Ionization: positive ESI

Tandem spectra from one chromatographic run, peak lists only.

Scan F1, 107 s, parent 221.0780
strong (>30%): 221.0796
medium (5-30%): 211.0523 210.0594 112.0281 198.0462 180.0735 201.0367 178.0620 117.0346 187.0601 136.1082 163.0949 126.0256 174.0471 196.9435 203.1293 84.9644 126.0910 134.0968 148.0772 123.0389 149.0954 99.0522 132.0875

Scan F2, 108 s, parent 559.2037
strong (>30%): 557.1808 209.0837 241.1360 369.1071 373.1164 324.1630 347.0885 217.0649 300.1047 360.1357 461.1522 478.1181 501.0770 167.0698 269.0991 197.1007 202.9852 294.0300 328.1880 388.1108 527.2525 241.0976 156.0773 547.0916 307.1086 366.1134 269.1310 474.1848 529.1870 556.1498 319.0128 401.0732 219.0831 379.0794
medium (5-30%): 185.0803 237.0985

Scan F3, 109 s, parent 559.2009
strong (>30%): 559.2021
medium (5-30%): 347.0942 369.1153 284.1580 359.1099 299.1448 288.0931 209.0832 373.0761 215.1126 372.1343 234.0813 510.1882 556.6887 226.0242 357.1058 448.1457 297.1048 370.1217 292.0916 417.0553 181.0577 205.0464 265.0406 329.1156
weak (<5%): 353.0068 360.1269 367.1365 212.1119 220.0961 334.1451 460.2242 141.0574 185.0580 354.1594 483.1412

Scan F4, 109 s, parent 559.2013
strong (>30%): 559.2001
medium (5-30%): 209.0727 557.1695 297.1224 210.0853 390.1630 193.0798 327.1878 214.1170 315.0776 287.0763 347.0889 127.0389 234.0918 454.2448 484.8758 543.1956
weak (<5%): 133.0038 182.0453 241.0816 295.1149 340.1624 373.1778 421.4908 363.0653 153.0557 191.0406 349.0670 349.1306 497.0946 530.1853 348.0993 503.2047 515.1310 282.9902 297.0824

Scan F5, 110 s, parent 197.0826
strong (>30%): 151.0390 197.0804 179.0702
medium (5-30%): 149.0584 125.0570 180.1198 166.0872 152.1084 189.0563 93.0666 107.0843 127.0764 173.0466 122.1036 151.0087 175.0431 149.0418 151.0723 153.0969 154.0904 165.0075 178.0871 163.0676 181.0848

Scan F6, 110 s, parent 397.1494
strong (>30%): 397.1467
medium (5-30%): 210.0795 209.0817 145.0530 251.1275 239.1232 345.1513 395.1353 379.1106 229.0681 137.0585 265.1366 179.0825 233.1176 234.0884 266.0626 168.0736 291.1052 303.0513 358.1243 197.0655 379.2354 227.0668 143.0856 181.0497 219.1154 328.1392
weak (<5%): 207.0244 211.0928 289.0948 325.1105 177.0441 235.0977 248.0583 278.1146 241.1384

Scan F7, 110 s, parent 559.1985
strong (>30%): 559.2008
medium (5-30%): 347.0911 210.0836 209.0807 234.0823 251.1298 369.1114 168.0765 133.0571 363.1137 208.0141 262.0298 297.1382 556.2294 256.1199 149.0366 349.1164 315.0806 186.0801 519.0984 122.1037 176.0527 538.2037 214.1118 253.1391 277.0680 291.0934 313.1149 424.0552 195.1030 247.0036 416.2004
weak (<5%): 211.9629 230.1157 416.0946 427.1148

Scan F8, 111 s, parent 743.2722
strong (>30%): 397.1467
medium (5-30%): 398.1432 399.1591 397.0631 283.0726 395.1268 461.1379 145.0484 741.2582 380.6525 403.1318 244.1557 185.0848 297.1336 313.0432 337.0639 493.1635 214.1180 235.0956 442.1010
weak (<5%): 207.1479 666.1815 265.1534 471.1279 741.2198 436.6594 559.1819 704.2431 741.3157 138.0605 182.0542 457.1581 507.1488 261.0875 358.9154 369.2058

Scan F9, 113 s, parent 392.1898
strong (>30%): 213.1124 167.0679 195.1012
medium (5-30%): 329.1052 209.0789 163.0753 214.1102 348.1145 293.0762 85.0291 237.0331 250.1093 357.0943 145.0484 193.0387 282.1274 195.0368 277.0868 83.0486 314.0990 322.1376 392.1919 180.0877 221.1546 260.0943 203.0522 311.0962 163.0447 209.1059 213.1613 271.0750 319.1402 226.0817 270.1410 110.0353 133.0582

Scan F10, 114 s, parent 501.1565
strong (>30%): 501.1628
medium (5-30%): 313.1179 281.1346 499.1488 153.0242 283.1217 498.2822 325.1249 133.0511 239.1332 285.0323 396.1517 221.0463 269.1490 170.0719 414.7171 276.0412 235.0381 499.1988 165.0712 294.1209 450.1649 201.0906 131.0798 185.1324 259.0802 313.0416 317.0789 344.9568 121.1005 157.0194 237.0516 265.0639 299.1090 310.1561 397.1359

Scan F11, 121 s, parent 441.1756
strong (>30%): 441.1728
medium (5-30%): 251.1289 246.0914 120.0805 150.0712 290.1316 241.1361 86.0616 252.1293 264.1037 242.1450 403.2346 139.0320 201.0390 207.0466 223.1019 375.2257 178.0850 317.0734 327.1109 217.0256 253.0362 353.1204 359.1334 424.1527 167.0684
weak (<5%): 283.1646 135.0422 253.1035 367.1137 203.0544 205.0799 267.0528 342.0881 82.0660 179.0772

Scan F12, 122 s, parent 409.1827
strong (>30%): 409.1823
medium (5-30%): 365.1491 407.1376 321.1258 366.1594 251.0787
weak (<5%): 251.1214 231.0793 222.0800 201.1610 311.0940 211.1111 187.0732 391.1916 286.0859 300.0878 329.1135 389.0476 137.0585 215.0604 301.1176 203.0985 332.0970 103.0396 201.0959 182.1428 207.0490 228.0894 323.1538 121.0604 233.0657 283.0336 97.0618 318.9680 331.1555 165.0510

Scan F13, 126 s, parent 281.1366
strong (>30%): 281.1349
medium (5-30%): 99.0434 247.1318 179.0571 135.0790 183.0950 173.0972 238.0670 185.0878 271.1967 219.0593 184.0854 205.1225 236.1418 153.0935 155.0065 223.0977 126.0896 162.0372
weak (<5%): 151.1461 193.0229 263.0790 265.1487 266.1200 131.0449 167.0744 201.0477 198.0011 202.0042 155.1068 219.0279 248.1081 162.8961

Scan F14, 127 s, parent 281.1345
strong (>30%): 281.1357
medium (5-30%): 265.1412 145.0467 124.0455 194.0869
weak (<5%): 147.0652 236.1312 265.1050 115.0560 163.0426 244.1029 135.1143 150.0961 151.0617 203.0702 263.1206 264.1315 223.0217 254.1369 177.1117 187.1063 197.0156 223.0955 262.1256 170.0425 225.0965 241.0162 153.0036 195.0985 262.0715 270.0338 176.0560 187.0714 171.1477 269.0829 279.1142

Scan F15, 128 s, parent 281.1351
strong (>30%): 281.1360
medium (5-30%): 151.0734
weak (<5%): 84.9646 263.1251 99.0841 110.0715 157.0120 137.0958 149.1425 179.0719 251.1562 167.1072 125.0936 225.1015 246.1625 279.1313 131.0435 171.0344 176.9966 238.0559 169.1073 151.0343 152.0742 157.0743 215.0694 259.0239 178.0897 227.1261 235.0624 245.0893 110.0598 111.0772 166.0860 203.1023 235.1311 137.0546

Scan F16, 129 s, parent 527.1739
strong (>30%): 527.1721
medium (5-30%): 271.0335 283.1504 281.1326 220.0698 466.1828 465.1700 383.1343 253.1200 325.1633 265.1360 282.1397 156.0088 414.6553 525.2535 269.1334 170.1303
weak (<5%): 162.1496 438.1979 347.1660 81.0328 144.0981 269.0624 329.0950 386.1212 400.4913 159.1228 423.0818 447.1295 153.0853 247.1356 265.1023 299.1078 309.1089 451.1804 452.6982

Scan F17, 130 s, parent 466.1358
strong (>30%): 181.0491 466.1366 281.1323 124.0393
medium (5-30%): 268.0847 279.1191 283.1528 250.0677 261.1441 207.1405 209.0847 203.0449 209.0640 251.1190 106.0243 464.2619 95.0538 183.0503 277.1066 177.0059 181.0899 223.0995 265.1441 95.0039 187.0292 190.0547 251.0597 255.1028 271.0342 280.1229 323.0965 411.1536 193.0824 107.0293 356.1203 399.0972

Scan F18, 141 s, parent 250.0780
strong (>30%): 250.0783 193.0656 107.0499 219.0170
medium (5-30%): 97.0279 184.0595 194.0577 200.9895 85.0286 182.9921 189.0909 202.0654 173.0171 98.9767 159.0834 170.9940 133.0492 161.0833 172.0550 237.0216 128.0592 231.1044 204.0813 218.9681 115.0100 180.0700 203.1410 116.9897 133.1023 193.1308 237.0062 239.0586 213.0132 115.0355 228.0710 238.0186

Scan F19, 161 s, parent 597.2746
strong (>30%): 289.1621 253.1440 271.1550 235.1313
medium (5-30%): 217.1203 211.1353 193.1218 181.0482 267.1519 207.1361 236.1337 318.1184 290.1637 307.1555 254.1496 417.1753 268.1677 137.0614 351.1701 263.0897 233.0862 212.1349 272.1562 125.0601 417.2115 314.1719
weak (<5%): 143.0694 171.1198 147.0687 189.1263 225.0773 139.0728 205.0877 175.1118 301.1766 567.6795

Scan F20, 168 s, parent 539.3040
strong (>30%): 539.3041
medium (5-30%): 267.1563 137.0594 181.0494
weak (<5%): 268.1554 163.0755 537.2658 174.0679 175.0742 189.0915 197.0841 537.3448 311.1306 201.1012 267.1218 151.0738 213.1093 296.1393 343.1015 295.1527 216.1311 303.0835 328.1221 304.1452 413.0670 523.2095 138.0538 375.1464 524.2219 323.1497 345.1628 173.1210 185.0470 279.1587 297.1656 322.1833

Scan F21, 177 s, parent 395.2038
strong (>30%): 395.2039 393.1877
medium (5-30%): 167.0694
weak (<5%): 168.0757 370.6811 151.0782 377.2269 289.1181 227.0537 223.0914 205.0854 177.1336 357.1577 300.1378 167.1257 227.1338 137.0575 285.1839 124.0468 177.0078 370.1729 184.0038 135.1152 143.0785 173.0982 281.1322 166.1193 214.0472 359.2036 363.1872 377.1471 108.0599 147.1111 172.0663 191.1090 303.2209

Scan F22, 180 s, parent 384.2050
strong (>30%): 384.2047
medium (5-30%): 381.6982 89.0597 382.1995
weak (<5%): 133.0879 166.0894 267.1267 135.0866 268.0604 137.0553 177.1074 253.1498 365.2319 373.2151 329.1738 359.6740 80.0514 117.0757 254.1380 167.0679 333.2032 123.0461 139.0415 207.0803 244.1010 188.0906 231.1207 241.1024 348.1985 307.1462 357.1448 112.0471 211.9931 232.1316 364.2186 97.0280

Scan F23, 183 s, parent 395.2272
strong (>30%): 89.0595 166.0877 144.0769 133.0865 210.1167 177.1116 188.1025
medium (5-30%): 393.1967 137.0584 262.1601 90.0613 155.0961 243.1524 177.0863 199.1090 227.0800 232.1278 254.1435 319.0997 173.0966 121.0665 146.0927 153.0881 175.0761 375.1993 167.0675 221.1359 135.0797 213.1293 249.1060 307.1115 377.1729 124.0808 215.1456 309.1017 349.1818

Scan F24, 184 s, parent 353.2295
strong (>30%): 353.2298
medium (5-30%): 351.2113 351.1766 335.2188
weak (<5%): 221.1348 133.0841 337.2021 191.1040 293.1652 330.0775 181.1197 234.1009 200.0621 89.0582 233.1152 96.0498 235.0954 139.0762 285.0278 120.0893 336.2061 199.1223 211.1216 213.1017 245.1134 250.1253 149.0953 319.1479 151.1106 224.1044 309.1675 138.1034 161.0672 189.0662 196.0995 267.1272

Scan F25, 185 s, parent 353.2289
strong (>30%): 353.2300
medium (5-30%): 351.1775 351.2133 335.2206
weak (<5%): 211.0892 251.0858 123.0818 133.0845 218.0371 335.1875 83.0478 125.0923 317.1738 275.1687 319.2041 327.1513 130.0135 287.2003 321.2097 103.0401 127.1048 196.0814 237.1098 237.1446 249.1603 325.0831 293.1748 109.0631 131.0821 159.0827 181.0512 198.1476 253.1141 299.2098 351.1047 276.1349

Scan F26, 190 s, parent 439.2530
strong (>30%): 89.0589 177.1127 133.0849 188.1037 437.2513 166.0897 144.0816
medium (5-30%): 221.1419 199.1245 243.1515 210.1141 87.0447 309.1904 265.1672 171.0780 90.0563 232.1248 131.0664 153.0891 80.0575 254.1415 155.0970 222.1348 241.1637 249.1469 107.0728 124.0773 384.2534 428.7544 183.0676 184.0725 307.1481 331.1763 168.1009 431.6764

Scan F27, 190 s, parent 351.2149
strong (>30%): 351.2134
medium (5-30%): 333.1998 349.1969 293.1694 349.1663
weak (<5%): 257.7396 189.0893 221.0864 332.1912 163.0725 185.0760 203.0894 161.0673 200.0859 247.1262 289.1100 342.1173 159.0291 237.0838 135.1150 162.0597 204.0689 243.1492 277.2458 198.0794 316.2105 153.0871 173.1413 233.0672 261.0490 99.0793 279.1167 265.1049 315.1221 196.0957 292.0731

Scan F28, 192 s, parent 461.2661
strong (>30%): 89.0576 133.0852 177.1109 166.0896 144.0762 188.1012
medium (5-30%): 155.0978 254.1412 210.1164 232.1321 221.1428 309.1906 243.1518 461.2656 271.1620 283.1728 134.0911 91.0733 178.1172 131.0731 219.1203 427.1336 189.0878 127.0735 435.2473 397.2419

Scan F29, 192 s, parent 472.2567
strong (>30%): 472.2574
medium (5-30%): 469.2530 461.2631 89.0588 166.0874 188.1035
weak (<5%): 470.2502 461.7734 133.0852 221.1398 469.7599 210.1150 232.1284 417.2408 177.1089 143.1073 470.0842 435.2343 337.1657 340.2262 121.1002 129.0707 190.0723 207.0569 211.1165 470.2978 233.0713 342.1088 277.1017 139.0697 103.0747 205.1227 276.1724

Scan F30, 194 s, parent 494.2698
strong (>30%): 494.2699
medium (5-30%): 491.2617 491.7574 89.0605 166.0897 483.2770 133.0879 188.1033 492.2677
weak (<5%): 483.7791 210.1168 232.1347 254.1434 144.0794 177.1102 276.1527 209.1178 492.7615 267.1532 461.2827 151.0437 295.1374 347.1628 473.2491 283.1669 165.0938 137.0593 332.0931 261.1361 449.7208 490.1284 266.1402 297.1431 365.1311 310.0854 443.9414

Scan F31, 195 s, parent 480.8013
strong (>30%): 89.0588 133.0855 144.0768 177.1125 210.1179
medium (5-30%): 479.2584 188.1033 199.1254 155.0986 221.1375 87.0428 102.0680 183.1120 461.2679 243.1498 151.0365 265.1546 472.1353 175.0995 249.1095 276.1656 309.1843 373.2006 137.0950 419.2564 472.2660 473.2976 90.0597 254.1356 255.1299 353.2094 133.1118 168.0273 198.0766 399.0811 435.2371

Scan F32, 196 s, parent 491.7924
strong (>30%): 133.0854 89.0613 177.1126
medium (5-30%): 188.1043 483.7746 144.0763 221.1389 166.0896 210.1146 254.1447 480.7956 490.2125 265.1424 363.1906 489.1458 232.1289 421.1930 155.0993 152.0688 489.2437 199.1226 173.1033 260.1784 104.0460 168.1075 285.0146 291.1571 479.5661 175.1004 146.1052 289.1112 490.2920 181.0478 239.1507 382.2257 438.2117

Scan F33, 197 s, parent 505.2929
strong (>30%): 89.0598 133.0846 177.1114 188.1038 144.0772
medium (5-30%): 210.1175 232.1278 166.0898 221.1367 254.1423 199.1259 276.1555 155.1006 243.1500 502.8170 503.2548 178.1172 287.1782 494.8051 309.1903 249.1451 265.1643 436.2117 124.0831 181.0480
weak (<5%): 255.1633 486.3134 183.0983

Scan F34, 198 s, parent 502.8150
strong (>30%): 89.0602 133.0873 177.1122 144.0796
medium (5-30%): 254.1464 210.1209 166.0920 199.1274 221.1411 480.2405 188.1025 336.1770 90.0656 495.3215 232.1316 371.2231 479.2438 177.1358 386.1202 211.1626 351.2189 168.1005 225.1493 501.2542 212.1750 295.6931 327.0956 139.0821 218.0546 472.2985 488.1922 167.0856 259.1094 270.1818 234.1531 279.1525

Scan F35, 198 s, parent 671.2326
strong (>30%): 181.0486
medium (5-30%): 343.1026 669.3629 199.0609 182.0523
weak (<5%): 311.1267 325.0966 140.0458 184.0712 165.0539 389.2022 211.0674 347.1796 344.1077 249.1163 293.1279 363.1833 335.7155 239.0584 309.1587 223.0560 271.0950 367.1352 381.1945 620.3159 155.0711 181.0161 291.1613 365.2070 307.1486 423.6639

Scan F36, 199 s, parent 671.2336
strong (>30%): 181.0486 669.3678 343.1032
medium (5-30%): 182.0543 199.0607 611.3694 331.1598 344.1035 312.1302
weak (<5%): 184.0755 337.1679 329.1339 311.1212 207.0988 211.0769 351.2138 352.2255 142.0199 155.0848 237.0918 401.1733 281.1039 159.0868 419.9410 273.1007 293.1172 671.2260 238.0953 653.2589 95.0491 313.1760 447.2335 447.6624 183.0556 275.1198 325.0997

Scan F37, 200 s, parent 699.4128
strong (>30%): 699.4102
medium (5-30%): 181.0474 697.3948 696.8989
weak (<5%): 697.2264 133.0865 365.1903 352.2189 391.2072 287.1083 366.1911 368.2135 697.9084 688.3799 393.0880 485.1052 697.8420 337.2166 501.1734 696.3781 170.1235 239.1510 285.1339 379.2091 397.2119 602.3699 680.2902 192.0883 382.0896 219.1006 283.1423 343.1089 520.2510 183.1168 248.1205 570.1800

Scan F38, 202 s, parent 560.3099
strong (>30%): 560.3094
medium (5-30%): 549.3154 558.3243 557.8260 557.2913
weak (<5%): 550.3276 188.1046 232.1278 549.8217 177.1110 166.0907 523.2952 151.0405 89.0576 254.1449 133.0854 210.1119 350.1869 144.0737 276.1570 301.1129 177.0951 202.0670 298.1697 87.0428 269.1752 317.1404 349.2133 535.2889 321.1625 267.1276 123.0401 152.0421 407.1436 393.1111 350.1053

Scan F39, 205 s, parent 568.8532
strong (>30%): 184.0734 133.0875 567.3093 221.1349 210.1134
medium (5-30%): 232.1310 188.1005 566.2971 177.1079 89.0604 243.1544 193.0866 166.0904 276.1447 560.8517 566.3354 283.1594 265.1638 509.2732 525.2420 265.1445 397.2476 479.2828 117.0856 323.1512 349.1886 551.3167 202.1100 167.0738 185.0791 385.2354 560.3054 183.1058 86.1054 276.0819 305.1497

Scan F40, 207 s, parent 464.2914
strong (>30%): 89.0612 133.0831 349.1726
medium (5-30%): 111.0723 206.1349 251.1285 125.0963 103.0749 177.1062 434.1835 155.0997 453.7643 461.2157 285.1748 333.2035 81.0714 199.1238 89.0417 397.1548 80.0532 407.2432 450.3073 209.1063 250.1484 461.7427 279.1967 184.1193 247.0988 249.1033 131.0673 291.1433 365.6545 105.0686 202.0445 211.0952 330.1076
